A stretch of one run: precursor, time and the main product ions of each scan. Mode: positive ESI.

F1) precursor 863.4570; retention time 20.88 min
505.3875, int 100
311.2567, int 85
269.1737, int 36
363.0880, int 30
347.0920, int 29
547.2333, int 23
863.4575, int 21
779.4769, int 20
729.3640, int 16
463.1417, int 16
591.2222, int 14
657.3434, int 14
535.1609, int 13
198.9738, int 11
467.2046, int 10
730.3693, int 10
716.3585, int 9
195.1380, int 8
201.0367, int 8
845.4456, int 8
800.4433, int 7
583.3085, int 7

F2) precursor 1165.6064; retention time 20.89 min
1097.6183, int 100
1098.6217, int 65
1099.6301, int 17
937.5809, int 13
938.5850, int 10
819.3954, int 9
623.1738, int 6
843.3936, int 5
859.3856, int 4
605.1642, int 3
467.2014, int 3
939.5927, int 3
883.3882, int 3
583.1846, int 3
820.3975, int 3
844.3978, int 3

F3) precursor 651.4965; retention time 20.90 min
327.1949, int 100
397.2730, int 83
651.4983, int 49
398.2760, int 22
328.1980, int 17
226.9510, int 10
277.2123, int 6
243.9407, int 5
347.2916, int 5
368.2224, int 3
158.9639, int 3

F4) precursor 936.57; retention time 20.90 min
657.3430, int 100
683.3569, int 37
936.5635, int 15
775.5278, int 13
658.3464, int 10
495.2913, int 3
312.2596, int 3
337.2720, int 2
311.2567, int 2
755.8157, int 2

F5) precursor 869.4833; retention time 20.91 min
869.4821, int 100
657.3438, int 16
593.2751, int 8
615.2622, int 6
669.4138, int 6
592.2682, int 5
658.3529, int 5
533.2543, int 5
467.2015, int 3
707.4343, int 2
670.4172, int 2
708.4445, int 1
616.2597, int 1
725.5231, int 1
495.2925, int 1
226.9510, int 1
368.7174, int 1
754.5034, int 1
560.1634, int 1
209.9581, int 1
257.1684, int 1
481.1640, int 1

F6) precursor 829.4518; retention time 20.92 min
829.4507, int 100
657.3432, int 13
311.2555, int 6
658.3414, int 5
505.3860, int 4
575.2283, int 4
467.2020, int 3
667.3961, int 3
173.0780, int 3
226.9505, int 1
313.2727, int 1
827.4319, int 1
217.1040, int 1
236.1946, int 1
485.1180, int 1
588.8044, int 1
195.0016, int 1
364.1794, int 1
481.0340, int 1
189.9607, int 1
250.2652, int 1
382.9436, int 1

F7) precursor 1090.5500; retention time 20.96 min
937.5814, int 100
938.5848, int 57
311.2567, int 14
335.2561, int 9
657.3438, int 7
939.5868, int 6
683.3586, int 4
571.4701, int 4
261.2205, int 4
1088.6252, int 3
163.0593, int 3
145.0488, int 3
936.5804, int 2
658.3458, int 2

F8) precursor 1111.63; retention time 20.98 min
1111.6339, int 100
833.4103, int 13
834.4137, int 5
857.4111, int 4
773.5129, int 1
831.3970, int 1
858.4142, int 1
835.4297, int 1
859.4186, int 1
313.2721, int 1

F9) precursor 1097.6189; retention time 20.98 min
1097.6188, int 100
819.3947, int 12
820.3956, int 5
843.3951, int 4
935.5670, int 3
844.4008, int 1
311.2578, int 1
845.4145, int 1
92.0468, int 1
773.5171, int 1
509.1458, int 1
817.3780, int 1
574.4918, int 1
937.5781, int 1

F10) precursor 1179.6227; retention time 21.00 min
1111.6340, int 100
1112.6376, int 65
1113.6448, int 17
833.4097, int 11
857.4114, int 5
937.5822, int 4
597.1971, int 4
834.4119, int 3
939.5906, int 3
619.1773, int 2

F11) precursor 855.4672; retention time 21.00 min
855.4667, int 100
575.2300, int 16
226.9504, int 9
771.4976, int 8
683.3578, int 7
467.2050, int 4
217.1042, int 4
243.9411, int 3
576.2287, int 3
684.3600, int 2
92.0388, int 1
853.4454, int 1
693.4090, int 1
544.1683, int 1
158.9641, int 1
772.5044, int 1
468.2063, int 1
493.2805, int 1
362.9255, int 1
773.0217, int 1
229.1424, int 1
602.9819, int 1

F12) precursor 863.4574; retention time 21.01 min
505.3862, int 100
311.2569, int 60
363.0880, int 38
779.4761, int 37
347.0940, int 33
863.4533, int 31
269.1730, int 30
198.9735, int 29
729.3647, int 24
547.2387, int 21
467.2032, int 20
535.1596, int 20
657.3420, int 18
463.1390, int 15
716.3563, int 13
845.4391, int 13
591.2225, int 12
730.3705, int 12
793.4965, int 12
319.0990, int 12
675.3234, int 11
201.0363, int 11

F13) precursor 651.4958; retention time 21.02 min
327.1948, int 100
397.2729, int 85
226.9504, int 47
651.4988, int 46
243.9405, int 20
328.1981, int 19
398.2760, int 18
158.9633, int 10
277.2119, int 6
107.9666, int 5
347.2898, int 5
90.9767, int 4
175.9540, int 2

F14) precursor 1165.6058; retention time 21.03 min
1097.6184, int 100
1098.6217, int 65
1099.6302, int 18
819.3942, int 11
937.5824, int 6
623.1741, int 5
843.3955, int 5
883.3888, int 4
583.1808, int 4
820.3968, int 4
605.1644, int 4
859.3805, int 3
938.5854, int 3
961.5801, int 3
962.5823, int 2

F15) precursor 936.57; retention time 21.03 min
657.3422, int 100
683.3574, int 37
936.5637, int 13
775.5217, int 12
658.3478, int 10
92.0464, int 6
810.4055, int 3
495.2893, int 2
311.2566, int 2

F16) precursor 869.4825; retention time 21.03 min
869.4824, int 100
657.3427, int 19
593.2725, int 9
669.4131, int 7
592.2663, int 5
615.2558, int 5
533.2543, int 5
670.4158, int 4
658.3443, int 4
467.2027, int 4
765.4755, int 3
226.9498, int 3
92.0391, int 2
708.4308, int 1
616.2626, int 1
707.4290, int 1
867.5928, int 1
766.4741, int 1
853.4459, int 1
243.9396, int 1
347.0967, int 1
289.9035, int 1

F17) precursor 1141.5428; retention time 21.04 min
937.5819, int 100
938.5847, int 56
1139.6642, int 13
657.3434, int 13
723.3500, int 8
939.5895, int 7
683.3582, int 6
697.3338, int 6
461.1216, int 5
959.5621, int 5
443.1126, int 4
658.3483, int 3
421.1304, int 3
960.5645, int 3
724.3541, int 2
935.5717, int 2
684.3637, int 2
859.4258, int 2
467.2024, int 2
869.4860, int 2

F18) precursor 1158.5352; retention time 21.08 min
937.5815, int 100
938.5850, int 59
657.3436, int 11
723.3522, int 6
683.3590, int 6
939.5829, int 6
697.3341, int 4
959.5637, int 4
461.1207, int 4
960.5611, int 3
421.1291, int 3
658.3455, int 3
1099.6321, int 3
684.3662, int 2

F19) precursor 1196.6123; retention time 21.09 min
1111.6343, int 100
1112.6379, int 67
1113.6467, int 18
937.5818, int 9
833.4112, int 8
938.5856, int 5
467.2034, int 5
939.5928, int 4
857.4214, int 2
1127.6455, int 2
834.4158, int 2

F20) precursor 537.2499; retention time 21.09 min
537.2500, int 100
467.2032, int 26
468.2059, int 14
469.2037, int 6
355.0780, int 5
89.0598, int 3
239.1473, int 3
133.0856, int 3
226.9504, int 3
299.0592, int 3
158.9636, int 2
311.0884, int 2
184.0731, int 2
107.9668, int 2
495.3034, int 2
300.0609, int 2
403.2404, int 2
356.0827, int 1
451.2465, int 1
71.0860, int 1
535.3224, int 1
167.0544, int 1

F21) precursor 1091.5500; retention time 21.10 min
937.5812, int 100
938.5848, int 66
311.2565, int 36
335.2563, int 24
939.5868, int 22
571.4686, int 13
657.3427, int 10
261.2197, int 9
163.0594, int 9
145.0488, int 7
683.3567, int 4
127.0386, int 4
91.0392, int 4
85.0286, int 4
589.4785, int 3
658.3511, int 3
243.2095, int 3
337.2706, int 3
309.2415, int 3
97.0286, int 3
819.5059, int 3
317.2443, int 2

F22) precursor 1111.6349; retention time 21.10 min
1111.6342, int 100
833.4108, int 13
857.4070, int 5
834.4133, int 5
858.4182, int 2
831.3951, int 1
773.5145, int 1
835.4233, int 1
92.0469, int 1
774.5209, int 1
937.5818, int 1
859.4254, int 1
467.2044, int 1

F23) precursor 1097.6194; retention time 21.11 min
1097.6182, int 100
819.3938, int 13
843.3953, int 5
820.3985, int 4
961.5767, int 2
935.5634, int 2
844.4016, int 1
817.3786, int 1
962.5816, int 1
773.5127, int 1
936.5646, int 1
845.4159, int 1

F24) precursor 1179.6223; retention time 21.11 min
1111.6344, int 100
1112.6371, int 65
1113.6450, int 16
833.4107, int 11
857.4099, int 6
834.4119, int 4
597.1968, int 3
937.5818, int 3
637.1916, int 2

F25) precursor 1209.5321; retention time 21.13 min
937.5818, int 100
938.5855, int 58
657.3427, int 11
723.3497, int 6
683.3576, int 5
959.5602, int 5
939.5883, int 5
697.3343, int 4
658.3485, int 3
1139.6696, int 3
960.5633, int 3
1140.6617, int 2
724.3549, int 2
461.1212, int 2

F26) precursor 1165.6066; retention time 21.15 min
1097.6184, int 100
1098.6218, int 65
1099.6305, int 19
819.3943, int 11
961.5805, int 6
623.1736, int 6
843.3943, int 5
883.3875, int 4
820.3987, int 4
937.5811, int 3
962.5859, int 3
859.3842, int 3
583.1808, int 3
605.1653, int 3
467.2020, int 3

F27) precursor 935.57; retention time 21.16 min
657.3424, int 100
935.5648, int 91
683.3579, int 35
311.2566, int 22
312.2604, int 15
337.2719, int 13
775.5309, int 12
574.4882, int 11
338.2751, int 11
681.3434, int 6
573.4853, int 5
575.4912, int 5
658.3455, int 4
495.2891, int 3
869.4770, int 3
226.9512, int 3
85.0281, int 3
347.0933, int 3
773.5159, int 2
655.3288, int 2
81.0697, int 2
365.1030, int 2

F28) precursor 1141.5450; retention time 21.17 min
937.5817, int 100
938.5850, int 57
657.3427, int 13
1139.6604, int 8
683.3583, int 7
723.3505, int 7
697.3342, int 6
939.5873, int 6
959.5657, int 5
461.1235, int 5
658.3485, int 4
421.1298, int 4
443.1122, int 4
684.3607, int 3
960.5676, int 3
226.9505, int 3
724.3523, int 2
698.3377, int 2
935.5681, int 2

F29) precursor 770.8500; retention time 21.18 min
226.9505, int 100
195.0022, int 37
362.9245, int 19
158.9634, int 8
294.9377, int 6
90.9765, int 5
243.9406, int 5
577.5162, int 4
227.9538, int 4
430.9119, int 3

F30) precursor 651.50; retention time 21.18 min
226.9504, int 100
243.9405, int 40
158.9633, int 18
327.1947, int 9
90.9766, int 9
397.2727, int 7
107.9667, int 7
311.9275, int 4
651.5015, int 4
227.9538, int 3
175.9536, int 3
362.9245, int 3
379.9147, int 3
242.9243, int 2

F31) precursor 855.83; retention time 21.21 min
226.9505, int 100
243.9406, int 31
362.9247, int 23
379.9147, int 15
311.9275, int 11
447.9018, int 9
158.9634, int 8
294.9380, int 7
90.9766, int 6
430.9117, int 5
227.9542, int 3
242.9244, int 3
107.9666, int 2

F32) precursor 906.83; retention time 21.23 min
226.9505, int 100
362.9247, int 49
430.9117, int 21
294.9375, int 10
158.9633, int 6
90.9766, int 5
227.9537, int 4
363.9281, int 3
243.9407, int 2

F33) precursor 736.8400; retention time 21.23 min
226.9506, int 100
243.9407, int 75
158.9634, int 20
90.9768, int 10
107.9668, int 8
311.9281, int 7
379.9156, int 6
563.5018, int 5
242.9243, int 4
362.9241, int 4
175.9537, int 4
328.9173, int 4
260.9314, int 3
227.9541, int 3
259.9146, int 3
294.9378, int 2
564.5089, int 2
396.9042, int 2

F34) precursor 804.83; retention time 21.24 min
226.9505, int 100
243.9407, int 59
198.9734, int 16
158.9634, int 15
90.9767, int 12
311.9275, int 10
379.9149, int 10
362.9249, int 9
107.9668, int 6
242.9248, int 5
396.9044, int 5
328.9166, int 5
227.9538, int 4
259.9141, int 4
447.9016, int 3
464.8958, int 3
430.9109, int 3
175.9534, int 2
294.9375, int 2
617.5475, int 2

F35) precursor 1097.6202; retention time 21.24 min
1097.6177, int 100
819.3943, int 11
961.5796, int 5
843.3936, int 5
820.3967, int 5
962.5842, int 3
226.9504, int 2
467.2021, int 2
90.9769, int 2
935.5589, int 2
844.3935, int 2
158.9635, int 1
773.5148, int 1
311.2575, int 1
817.3860, int 1
818.3813, int 1
845.3998, int 1

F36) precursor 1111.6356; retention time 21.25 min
1111.6340, int 100
430.9118, int 33
362.9245, int 32
226.9504, int 26
833.4099, int 14
498.8996, int 6
857.4117, int 6
834.4130, int 5
294.9373, int 4
431.9160, int 3
90.9765, int 3
158.9630, int 2
858.4117, int 2
363.9279, int 2
566.8879, int 2
773.5156, int 2
227.9540, int 1
831.3965, int 1
859.4337, int 1

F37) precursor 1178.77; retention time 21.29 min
1111.6338, int 100
430.9116, int 53
362.9244, int 41
226.9503, int 28
1112.6360, int 27
498.8987, int 12
833.4089, int 8
566.8855, int 6
294.9374, int 5
431.9155, int 4
857.4117, int 4
158.9634, int 3
597.1950, int 3
90.9766, int 3
363.9290, int 3

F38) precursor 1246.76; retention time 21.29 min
1111.6340, int 100
430.9118, int 52
362.9246, int 33
1112.6370, int 26
226.9502, int 19
498.8988, int 14
566.8876, int 8
833.4101, int 5
294.9385, int 5
431.9168, int 4
937.5817, int 3
857.4070, int 3
92.0391, int 2
363.9299, int 2
90.9773, int 2
634.8753, int 2
158.9637, int 2

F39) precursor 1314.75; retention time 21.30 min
1111.6345, int 100
430.9118, int 57
362.9245, int 28
1112.6372, int 23
498.8993, int 21
226.9500, int 18
566.8880, int 14
833.4077, int 9
857.4078, int 6
634.8755, int 6
937.5794, int 5
897.4019, int 4
1133.6108, int 4
294.9380, int 4
619.1816, int 4
431.9146, int 3
499.9044, int 3
938.5762, int 3

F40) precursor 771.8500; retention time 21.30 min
226.9505, int 100
195.0022, int 32
362.9247, int 17
158.9631, int 7
294.9374, int 4
90.9765, int 4
227.9540, int 4
577.5193, int 3

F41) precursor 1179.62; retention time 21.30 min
1111.6340, int 100
1112.6373, int 67
430.9117, int 18
1113.6453, int 17
362.9244, int 12
226.9502, int 10
833.4102, int 10
857.4103, int 5
498.9008, int 4
834.4145, int 3
597.1973, int 3
897.4089, int 2
619.1808, int 2
566.8862, int 2

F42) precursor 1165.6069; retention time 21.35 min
1097.6188, int 100
1098.6211, int 64
1099.6322, int 20
819.3953, int 9
961.5786, int 7
843.3902, int 5
962.5825, int 5
623.1752, int 5
820.3993, int 4
605.1690, int 3
883.3842, int 3
859.3851, int 3
583.1847, int 3

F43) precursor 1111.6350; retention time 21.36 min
1111.6337, int 100
833.4094, int 13
857.4071, int 6
834.4163, int 5
858.4131, int 2
773.5235, int 2
831.3926, int 1
835.4254, int 1
311.2586, int 1
313.2729, int 1
312.2610, int 1
574.4982, int 1

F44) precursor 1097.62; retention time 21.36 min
1097.6178, int 100
819.3955, int 12
843.3956, int 4
820.3965, int 4
961.5817, int 3
844.4003, int 2
962.5824, int 2
935.5624, int 2
92.0464, int 1
936.5641, int 1
817.3755, int 1
311.2574, int 1
312.2605, int 1
845.3958, int 1

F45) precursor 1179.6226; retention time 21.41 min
1111.6339, int 100
1112.6368, int 67
1113.6475, int 16
833.4101, int 10
857.4132, int 4
597.1995, int 3
858.4103, int 2
834.4133, int 2

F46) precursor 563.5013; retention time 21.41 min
563.5004, int 100
95.0857, int 85
81.0701, int 59
109.1010, int 49
97.1012, int 48
83.0858, int 45
57.0705, int 44
498.7936, int 43
69.0703, int 40
311.2556, int 38
71.0859, int 38
135.1164, int 35
123.1163, int 35
85.1015, int 33
425.1902, int 28
149.1317, int 27
437.1918, int 24
121.1005, int 24
163.1478, int 23
89.0600, int 22
137.1322, int 19
67.0548, int 18

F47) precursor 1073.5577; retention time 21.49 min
937.5810, int 100
938.5851, int 53
657.3423, int 9
1071.5712, int 7
939.5956, int 7
92.0395, int 2

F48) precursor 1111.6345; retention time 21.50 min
1111.6337, int 100
833.4109, int 14
857.4115, int 5
834.4138, int 4
858.4082, int 2
773.5142, int 2
311.2574, int 1
835.4239, int 1
574.4899, int 1
831.3895, int 1
313.2712, int 1
859.4244, int 1
774.5156, int 1

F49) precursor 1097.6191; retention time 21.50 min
1097.6183, int 100
819.3931, int 12
820.3975, int 5
843.3935, int 4
844.4011, int 2
935.5657, int 1
773.5166, int 1
311.2566, int 1
92.0462, int 1
845.4110, int 1
817.3857, int 1
163.0597, int 1
961.5858, int 1
962.5877, int 1
821.4003, int 1
313.2679, int 1

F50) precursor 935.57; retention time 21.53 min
657.3428, int 100
935.5662, int 90
311.2568, int 53
312.2599, int 39
337.2728, int 36
574.4881, int 36
683.3593, int 31
338.2756, int 28
775.5295, int 14
573.4880, int 13
575.4937, int 13
313.2635, int 9
339.2815, int 9
95.0856, int 6
81.0703, int 4
85.0289, int 3
311.2914, int 3
91.0391, int 3
681.3453, int 3
127.0383, int 3
145.0489, int 2
121.1012, int 2

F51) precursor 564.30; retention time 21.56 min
425.1912, int 100
437.1911, int 73
425.6928, int 44
426.1972, int 35
437.6927, int 33
438.1972, int 31
270.0666, int 22
307.0847, int 19
365.1705, int 15
344.1652, int 12
426.6996, int 11
438.6998, int 11
395.1806, int 7
356.1651, int 7
365.6724, int 6
424.1829, int 5
366.1768, int 5
316.1524, int 4
335.1580, int 4
226.0584, int 4
344.6664, int 4
437.0935, int 4

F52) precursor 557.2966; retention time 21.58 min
418.1831, int 100
430.1830, int 55
418.6848, int 42
431.1898, int 33
430.6847, int 26
419.1883, int 19
337.1559, int 17
476.2686, int 16
431.6921, int 13
358.1625, int 12
477.2755, int 12
349.1566, int 11
263.0582, int 10
476.7703, int 9
300.0765, int 8
362.8838, int 7
417.1725, int 7
317.1772, int 6
419.6905, int 6
350.1643, int 6
337.6573, int 6
380.8945, int 5

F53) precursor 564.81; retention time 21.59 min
425.1911, int 100
437.1910, int 72
425.6927, int 43
426.1970, int 40
437.6927, int 34
438.1969, int 34
270.0663, int 23
307.0847, int 21
365.1705, int 15
426.6991, int 15
438.6997, int 11
344.1653, int 11
356.1646, int 8
395.1807, int 6
366.1767, int 6
365.6722, int 6
344.6671, int 5
316.1520, int 5
424.1840, int 5
226.0585, int 4
345.1720, int 4
427.1983, int 4

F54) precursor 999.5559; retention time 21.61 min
321.0475, int 100
455.1051, int 50
293.0531, int 48
717.3342, int 43
437.0953, int 38
523.2540, int 30
555.2827, int 22
529.2650, int 22
463.2348, int 19
691.3141, int 18
718.3361, int 18
497.2411, int 16
337.2056, int 15
319.1919, int 15
275.0430, int 13
311.0627, int 13
379.2141, int 10
322.0506, int 10
381.0685, int 9
291.0376, int 9
353.1992, int 9
309.0471, int 9

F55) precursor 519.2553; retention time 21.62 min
496.2501, int 100
356.1308, int 85
365.1357, int 65
496.7518, int 64
232.9270, int 53
378.1441, int 48
250.9376, int 39
369.1386, int 30
415.2245, int 25
374.1414, int 24
445.2340, int 23
426.8287, int 22
404.9664, int 20
497.2540, int 20
451.2347, int 20
305.1145, int 19
299.0605, int 18
284.1096, int 17
255.9436, int 17
297.1181, int 17
311.1156, int 15
427.8301, int 14

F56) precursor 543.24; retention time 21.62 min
232.9271, int 100
250.9378, int 74
416.8377, int 43
385.0824, int 38
275.1152, int 33
497.2062, int 32
388.8441, int 32
451.8318, int 28
255.9429, int 27
479.1969, int 27
434.8498, int 24
380.8957, int 23
418.1840, int 22
362.8842, int 21
130.0859, int 21
273.9547, int 18
460.8400, int 18
272.9571, int 17
323.0823, int 16
367.0729, int 15
214.9167, int 14
463.3353, int 13

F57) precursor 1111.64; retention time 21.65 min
1111.6328, int 100
833.4012, int 6
857.3995, int 4
838.8982, int 4
342.3814, int 4
790.5388, int 4
186.2263, int 3
96.9850, int 3
83.8855, int 3

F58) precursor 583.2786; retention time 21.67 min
538.2263, int 100
232.9272, int 69
538.7285, int 52
581.2755, int 50
497.2077, int 43
250.9375, int 36
474.8329, int 33
362.8851, int 30
515.2225, int 28
492.8450, int 27
524.2278, int 25
282.9036, int 24
479.1988, int 24
380.8946, int 18
583.2817, int 17
255.9423, int 17
385.0812, int 16
514.7906, int 15
300.9140, int 13
515.7318, int 12
515.8614, int 11
464.2079, int 11

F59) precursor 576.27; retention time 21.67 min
232.9272, int 100
362.8845, int 82
250.9375, int 71
380.8950, int 57
255.9429, int 27
385.9005, int 23
438.2005, int 20
273.9537, int 16
214.9158, int 15
513.8054, int 14
344.8735, int 14
403.9112, int 11
437.1985, int 10
504.7964, int 8
133.0853, int 8
495.7967, int 7
576.2743, int 7
204.9321, int 6
479.7958, int 6
363.8873, int 6
84.9601, int 6
474.8289, int 5

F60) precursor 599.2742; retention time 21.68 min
576.2690, int 100
577.2756, int 81
576.7706, int 66
232.9272, int 50
577.7776, int 43
250.9377, int 36
437.1570, int 27
362.8842, int 27
474.8318, int 26
449.1566, int 20
380.8954, int 18
392.1407, int 17
446.1627, int 17
255.9431, int 14
513.8038, int 14
492.8434, int 13
458.1638, int 13
437.6582, int 11
449.6588, int 11
404.1411, int 10
450.1628, int 9
504.7983, int 9

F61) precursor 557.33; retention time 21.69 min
418.1833, int 100
362.8842, int 90
232.9270, int 73
430.1835, int 67
380.8948, int 62
250.9375, int 50
418.6851, int 48
431.1903, int 43
337.1572, int 37
430.6847, int 29
358.1627, int 28
300.0768, int 23
344.8731, int 23
385.9002, int 18
419.1890, int 17
349.1572, int 17
431.6922, int 17
263.0587, int 16
474.8316, int 15
337.6585, int 14
255.9433, int 13
214.9160, int 12

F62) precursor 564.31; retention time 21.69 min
425.1912, int 100
437.1913, int 69
425.6927, int 45
437.6927, int 32
426.1971, int 32
438.1972, int 27
270.0664, int 15
426.6999, int 11
438.6998, int 9
307.0851, int 9
232.9270, int 8
365.1710, int 7
496.8184, int 6
424.1841, int 6
250.9374, int 6
344.1647, int 5
395.1806, int 4
365.6721, int 3
478.8069, int 3
424.6853, int 2
437.0935, int 2
356.1657, int 2

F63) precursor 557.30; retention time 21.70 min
418.1835, int 100
362.8844, int 76
430.1834, int 62
380.8949, int 51
418.6852, int 43
232.9270, int 41
431.1903, int 37
474.8312, int 33
430.6852, int 28
250.9376, int 28
492.8419, int 24
337.1575, int 19
419.1887, int 18
344.8733, int 17
385.9004, int 15
431.6920, int 13
477.2755, int 13
476.2692, int 13
349.1572, int 12
358.1623, int 12
263.0588, int 10
466.8360, int 10

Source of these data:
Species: Nostoc punctiforme
Acquired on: Q Exactive
Preparation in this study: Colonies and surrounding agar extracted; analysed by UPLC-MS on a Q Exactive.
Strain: ATCC 29133 (PCC 73102)
Genotype: wild type
Extract: agar surrounding colonies
Study: Nostoc punctiforme ATCC 29133
MassIVE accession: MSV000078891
